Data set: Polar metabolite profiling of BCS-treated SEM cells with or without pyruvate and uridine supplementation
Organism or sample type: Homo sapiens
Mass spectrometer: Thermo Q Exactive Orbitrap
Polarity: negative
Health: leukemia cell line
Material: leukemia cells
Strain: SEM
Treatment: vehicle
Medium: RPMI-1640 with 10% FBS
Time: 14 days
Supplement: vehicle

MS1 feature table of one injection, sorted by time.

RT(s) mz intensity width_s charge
129 389.126 7.8e4 9 -
129 241.108 7.5e4 9 -
129 139.076 6.3e4 13 -
129 334.033 6.0e4 6 -
129 256.028 5.9e4 6 -
130 254.052 7.1e4 7 -
130 197.996 7.3e5 9 1
130 302.060 4.5e5 8 1
130 224.039 3.0e5 6 -
130 272.062 2.8e5 7 1
130 214.181 2.2e5 7 -
130 141.092 1.8e5 21 -
130 465.018 1.3e5 7 -
130 151.010 1.1e5 7 -
130 185.987 9.9e4 41 -
130 463.064 9.3e4 13 -
130 284.049 8.9e4 4 -
130 96.977 8.8e4 48 -
130 465.144 7.0e4 7 -
130 471.262 6.8e4 16 -
131 307.112 1.3e5 7 1
131 268.028 1.2e5 6 -
132 346.050 9.4e5 9 1
132 393.981 8.8e5 6 1
132 182.038 5.9e5 9 1
132 185.118 3.0e5 16 -
132 285.218 2.3e5 6 1
132 136.040 2.2e5 10 -
132 438.991 1.9e5 9 1
132 243.174 1.5e5 6 -
132 154.006 1.4e5 7 -
132 182.009 1.3e5 16 -
132 289.932 1.3e5 7 -
132 517.988 1.3e5 16 1
132 213.023 1.3e5 6 -
132 349.992 1.1e5 7 -
132 255.984 8.5e4 8 -
132 163.061 8.1e4 15 -
132 489.025 6.8e4 6 -
132 190.051 6.1e4 6 -
132 717.530 6.1e4 9 -
133 225.149 1.8e5 8 -
133 241.192 9.9e4 6 -
133 448.307 6.8e5 7 1
133 366.063 3.3e5 7 1
133 187.098 2.0e5 19 -
133 184.017 2.0e5 7 -
133 321.001 1.4e5 7 1
133 268.073 1.1e5 5 -
133 778.580 8.3e4 19 -
133 103.040 8.0e4 15 -
133 369.073 7.6e4 6 -
133 233.039 7.6e4 10 -
133 521.993 7.3e4 7 1
133 126.905 7.2e4 13 -
133 261.946 7.1e4 9 -
133 186.014 7.0e4 6 -
133 244.028 6.8e4 4 -
133 166.015 6.8e4 9 -
134 413.063 4.6e5 6 1
134 322.073 2.6e5 7 1
135 312.055 5.8e5 7 1
135 295.898 5.4e5 8 1
135 268.064 1.9e5 8 1
135 159.103 1.3e5 19 -
135 170.028 8.0e4 12 -
135 114.019 6.4e4 10 -
136 681.046 1.6e5 6 1
136 536.043 1.3e5 6 -
136 285.994 1.2e5 7 -
136 92.021 7.8e4 16 -
136 513.994 6.3e4 7 -
136 100.985 6.0e4 15 -
137 561.970 4.1e5 8 1
137 514.284 1.5e5 7 1
138 178.983 3.2e5 6 -
138 318.985 3.0e5 6 1
138 449.048 2.6e5 6 1
138 185.028 2.0e5 7 -
138 145.087 1.9e5 9 -
138 148.988 1.8e5 7 -
138 179.055 1.7e5 7 -
138 127.076 1.6e5 19 -
138 118.041 1.0e5 50 -
138 213.113 1.0e5 13 -
138 112.988 7.7e4 18 -
138 412.973 7.3e4 4 -
138 250.054 7.3e4 6 -
138 213.077 6.7e4 16 -
138 579.926 6.6e4 3 -
138 162.993 6.3e4 6 -
138 287.992 6.1e4 6 -
139 547.952 3.3e5 7 1
139 527.972 6.9e4 6 -
139 171.103 9.3e5 16 1
139 176.035 8.2e5 7 -
139 480.975 5.9e5 4 1
139 163.076 3.3e5 6 -
139 178.984 3.3e5 9 -
139 207.012 2.8e5 7 -
139 162.014 2.6e5 6 -
139 178.009 2.6e5 4 -
139 150.020 2.2e5 6 -
139 241.084 1.8e5 4 -
139 423.965 1.7e5 4 -
139 254.013 1.6e5 4 -
139 133.012 1.6e5 6 -
139 173.082 1.3e5 59 -
139 425.081 1.3e5 4 -
139 123.009 1.2e5 10 -
139 155.071 1.2e5 39 -
139 112.985 1.1e5 28 -
139 285.126 1.1e5 4 -
139 413.953 1.0e5 7 -
139 381.092 9.8e4 4 -
139 122.991 9.4e4 9 -
139 355.224 9.1e4 6 -
139 153.992 9.1e4 9 -
139 220.025 8.6e4 6 -
139 274.000 7.6e4 6 -
139 141.056 7.6e4 15 -
139 301.974 7.0e4 10 -
139 245.139 6.9e4 4 -
139 281.160 6.5e4 4 -
139 547.076 5.9e4 6 -
140 398.230 4.4e5 6 1
140 443.038 3.9e5 3 1
140 221.999 2.3e5 5 -
140 302.990 1.7e5 4 -
140 270.044 1.7e5 4 -
140 545.973 1.6e5 4 1
140 336.996 1.5e5 7 1
140 529.997 9.9e4 6 -
140 364.991 6.4e4 5 -
141 515.981 1.4e6 4 1
141 214.145 1.3e6 4 -
141 379.006 1.3e6 4 1
141 518.050 1.2e6 4 1
141 561.995 1.2e6 6 1
141 149.035 1.1e6 6 -
141 143.980 9.7e5 6 -
141 126.995 8.7e5 6 -
141 177.031 7.8e5 6 -
141 197.012 5.9e5 6 -
141 173.118 5.4e5 6 -
141 461.041 5.1e5 6 1
141 183.102 5.0e5 6 -
141 490.881 4.8e5 4 1
141 157.087 4.8e5 21 -
141 306.985 3.8e5 4 -
141 256.155 3.7e5 4 -
141 168.012 3.1e5 42 -
141 373.991 2.8e5 5 -
141 185.082 2.7e5 53 -
141 258.171 2.4e5 6 1
141 421.017 2.2e5 4 1
141 169.087 2.2e5 17 -
141 110.991 2.0e5 7 -
141 257.981 2.0e5 3 -
141 219.023 2.0e5 4 -
141 232.024 1.9e5 3 -
141 199.007 1.9e5 14 -
141 199.097 1.9e5 25 -
141 312.996 1.9e5 3 -
141 254.698 1.9e5 4 -
141 142.986 1.9e5 6 -
141 191.005 1.7e5 6 -
141 122.025 1.7e5 21 -
141 435.033 1.7e5 4 -
141 110.025 1.6e5 91 -
141 146.025 1.5e5 12 -
141 184.961 1.5e5 7 -
141 475.110 1.4e5 2 -
141 464.302 1.3e5 4 -
141 154.087 1.3e5 7 -
141 120.004 1.2e5 6 -
141 646.987 1.2e5 6 1
141 434.022 1.2e5 6 -
141 211.098 1.2e5 9 -
141 189.001 1.2e5 6 -
141 125.097 1.1e5 6 -
141 167.046 1.1e5 7 -
141 315.181 1.1e5 4 -
141 483.022 1.0e5 18 -
141 575.995 9.8e4 3 -
141 471.991 9.2e4 4 -
141 581.924 9.2e4 4 -
141 526.165 8.8e4 4 -
141 399.048 8.8e4 4 -
141 111.045 8.8e4 32 -
141 190.145 8.7e4 6 -
141 117.056 8.3e4 12 -
141 330.002 7.8e4 3 -
141 244.155 7.7e4 4 -
141 351.003 7.6e4 3 -
141 362.994 7.6e4 4 -
141 257.176 7.5e4 4 -
141 234.158 7.1e4 4 -
141 239.092 6.0e4 4 -
141 242.140 5.9e4 3 -
142 549.950 1.9e5 6 1
142 143.071 2.7e5 105 -
142 131.071 1.6e5 13 -
142 429.022 1.3e5 5 1
142 497.093 8.9e4 3 -
142 259.033 8.6e4 6 -
142 339.157 8.4e4 6 -
142 201.077 6.9e4 23 -
143 346.980 5.9e4 7 -
144 200.129 9.2e4 6 -
144 243.160 8.3e4 7 -
144 179.005 6.9e4 6 -
144 348.978 6.5e4 9 -
145 525.962 9.0e4 5 -
145 228.205 6.1e4 5 -
147 93.034 2.8e5 41 -
147 178.928 1.4e5 15 -
147 148.945 8.8e4 17 -
147 109.041 7.9e4 17 -
147 169.984 6.8e4 6 -
148 137.024 1.3e5 26 -
148 172.991 1.3e5 12 -
148 222.993 7.5e4 11 -
150 143.108 9.6e5 14 -
150 751.552 7.8e4 14 -
150 166.015 6.4e4 12 -
150 166.040 5.9e4 15 -
150 227.165 5.9e4 5 -
151 148.988 2.2e5 12 -
151 179.054 1.8e5 8 -
151 172.142 7.1e4 11 -
151 112.040 6.2e4 17 -
153 136.016 1.2e5 11 -
153 147.056 7.6e4 8 -
154 383.976 2.7e5 14 -
154 605.970 4.5e5 14 1
154 290.990 1.6e5 14 1
154 337.991 1.4e5 14 1
154 149.042 1.1e5 12 -
154 171.012 7.0e4 12 -
156 182.987 1.0e6 15 -
156 170.991 7.3e4 9 -
156 306.019 6.9e4 12 -
157 183.995 1.3e5 12 -
157 135.045 1.0e5 32 -
157 187.061 1.0e5 33 -
157 607.968 7.4e4 14 1
157 223.134 6.7e4 5 -
157 398.970 6.1e4 26 -
159 178.984 4.9e5 20 -
159 137.036 1.5e5 60 -
159 148.946 1.3e5 14 -
159 426.956 1.1e5 14 -
159 248.080 1.0e5 7 -
159 179.005 9.4e4 12 -
159 112.986 9.3e4 11 -
159 139.007 7.7e4 14 -
159 127.040 7.6e4 44 -
159 219.968 7.3e4 12 -
159 86.025 6.4e4 15 -
159 178.975 6.2e4 6 -
160 143.108 9.4e5 8 -
160 148.988 2.7e5 21 -
160 151.981 2.1e5 21 -
160 92.021 1.3e5 26 -
160 133.017 8.6e4 27 -
160 348.978 7.0e4 6 -
160 173.045 6.8e4 18 -
160 627.954 6.3e4 15 -
162 74.991 1.9e5 59 -
162 121.983 1.5e5 45 -
162 180.999 1.2e5 12 -
162 150.998 8.8e4 24 -
162 93.019 8.2e4 21 -
163 149.042 1.4e5 9 -
163 389.986 1.2e5 12 -
163 88.004 1.2e5 54 -
163 151.001 1.2e5 24 -
163 434.070 9.2e4 35 -
163 371.060 7.3e4 12 -
163 161.046 6.2e4 11 -
165 178.985 4.9e5 21 -
165 149.993 2.5e5 26 -
165 179.002 1.9e5 23 -
165 410.959 1.5e5 14 -
165 337.980 9.7e4 15 -
165 199.134 8.0e4 20 -
165 258.921 6.0e4 5 -
166 413.942 3.3e5 19 1
166 83.014 2.9e5 11 -
166 149.002 1.0e5 9 -
166 130.017 1.0e5 39 -
166 297.243 6.5e4 9 -
166 173.018 6.3e4 6 -
168 310.002 2.4e5 12 1
168 384.963 1.3e5 17 -
168 126.011 1.2e6 14 1
168 165.992 5.3e5 78 -
168 178.928 2.2e5 18 -
168 171.066 1.7e5 80 -
168 192.067 1.5e5 32 -
168 364.061 1.5e5 28 -
168 135.971 1.0e5 54 -
168 126.905 1.0e5 9 -
168 225.981 9.6e4 5 -
168 179.976 9.5e4 9 -
168 139.994 8.0e4 15 -
168 163.061 7.4e4 18 -
169 101.061 6.1e5 29 -
169 178.984 5.0e5 18 -
169 179.058 1.5e5 6 -
169 222.973 1.5e5 32 -
169 440.954 1.4e5 18 1
169 429.022 1.3e5 14 -
169 262.940 9.7e4 14 -
169 236.105 9.3e4 14 -
169 72.009 9.2e4 12 -
169 120.994 8.9e4 8 -
169 100.985 8.7e4 21 -
169 114.019 8.2e4 36 -
169 351.965 7.4e4 11 -
169 415.937 6.6e4 14 -
169 154.015 6.4e4 9 -
171 469.956 2.3e5 33 -
171 105.019 2.2e5 71 -
171 84.009 1.0e5 14 -
171 470.949 1.0e5 28 -
171 103.040 7.3e4 45 -
171 241.119 6.0e4 11 -
172 306.966 9.8e4 23 -
172 148.023 2.1e5 75 -
172 549.950 2.0e5 16 1
172 500.920 1.8e5 11 -
172 144.030 1.5e5 18 -
172 262.974 8.0e4 31 -
172 99.045 7.9e4 8 -
172 153.979 7.8e4 12 -
172 194.997 7.4e4 11 -
174 121.029 1.2e6 64 -
174 448.966 1.2e6 50 -
174 148.988 3.0e5 17 -
174 178.928 2.5e5 26 -
174 714.927 1.6e5 30 -
174 162.993 1.6e5 57 -
174 148.945 1.5e5 11 -
174 200.002 1.4e5 33 -
174 484.926 1.3e5 36 -
174 102.002 1.2e5 9 -
174 96.977 1.1e5 15 -
174 207.995 1.1e5 38 -
174 284.956 7.1e4 12 -
174 116.014 6.9e4 9 -
175 446.907 6.5e4 53 -
175 148.999 2.9e5 50 -
175 157.051 1.1e5 65 -
175 132.012 9.4e4 8 -
175 89.027 8.1e4 33 -
175 179.976 7.3e4 6 -
175 792.543 6.0e4 8 -
177 194.011 8.5e5 90 -
177 449.970 2.9e5 41 -
177 222.970 1.5e5 44 -
177 194.987 9.4e4 27 -
177 135.045 8.5e4 9 -
177 590.959 6.7e4 14 -
177 195.030 6.6e4 9 -
177 95.014 6.0e4 8 -
177 518.931 6.0e4 12 -
178 136.994 1.4e6 91 -
178 468.953 1.1e6 39 -
178 166.054 4.7e5 112 -
178 195.003 4.6e5 78 -
178 190.054 2.0e5 27 -
178 116.035 1.3e5 18 -
178 219.969 7.6e4 8 -
178 211.098 6.4e4 14 -
180 179.000 5.2e5 68 -
180 149.000 3.2e5 56 -
180 148.988 3.0e5 17 -
180 179.055 2.6e5 30 -
180 100.040 1.7e5 11 -
180 98.025 1.5e5 27 -
180 178.051 9.4e4 23 -
180 139.994 6.3e4 6 -
180 638.997 6.2e4 8 -
181 254.067 6.0e4 18 -
182 353.049 7.3e5 12 1
182 122.007 5.3e5 42 -
182 165.997 2.4e5 59 -
182 224.986 2.3e5 13 -
182 415.007 2.3e5 19 -
182 148.946 1.5e5 20 -
182 222.993 1.2e5 6 -
182 113.061 7.8e4 50 -
183 533.991 2.8e5 28 1
183 149.993 2.7e5 32 -
183 199.982 2.3e5 17 -
183 133.087 1.0e5 17 -
183 170.991 9.0e4 9 -
183 311.915 7.0e4 8 -
